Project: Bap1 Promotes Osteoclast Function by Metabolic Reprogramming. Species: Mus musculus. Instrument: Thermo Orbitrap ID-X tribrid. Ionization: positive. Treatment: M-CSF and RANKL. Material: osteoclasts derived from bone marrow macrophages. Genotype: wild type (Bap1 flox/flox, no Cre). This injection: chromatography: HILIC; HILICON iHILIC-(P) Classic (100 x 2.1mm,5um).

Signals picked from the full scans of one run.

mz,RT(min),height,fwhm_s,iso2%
132.066,9.54,8.7e3,186,-
147.984,9.54,7.1e3,145,-
69.045,9.54,6.3e3,19,-
80.049,9.54,5.6e3,73,-
280.945,9.54,4.4e3,57,-
750.790,9.54,4.3e3,59,-
681.483,9.54,4.2e3,38,-
124.084,9.54,3.9e3,67,-
794.754,9.54,3.8e3,13,-
102.128,9.57,8.2e4,21,-
91.029,9.57,4.5e4,65,-
202.180,9.57,4.2e4,235,-
276.196,9.57,1.6e4,128,-
101.107,9.57,5.9e3,67,-
154.086,9.57,4.6e3,15,-
153.066,9.57,4.6e3,117,-
200.128,9.57,4.6e3,138,-
769.149,9.57,4.2e3,17,-
115.070,9.57,3.8e3,57,-
169.133,9.57,3.6e3,17,-
332.186,9.57,3.5e3,17,-
123.055,9.60,1.7e5,25,-
302.835,9.60,9.2e3,10,-
125.090,9.60,5.6e3,136,-
179.107,9.60,5.3e3,69,-
458.249,9.60,5.1e3,29,-
219.994,9.60,4.9e3,48,-
146.165,9.60,4.2e3,8,-
210.112,9.60,3.8e3,34,-
228.159,9.60,3.6e3,31,-
146.980,9.64,1.7e5,13,-
273.671,9.64,1.5e4,15,-
444.239,9.64,8.0e3,13,-
286.182,9.64,6.7e3,21,-
460.880,9.64,5.3e3,61,-
179.093,9.64,4.8e3,38,-
478.848,9.64,4.4e3,21,-
103.087,9.67,1.2e4,15,-
298.912,9.67,1.1e4,73,-
278.664,9.67,7.6e3,12,-
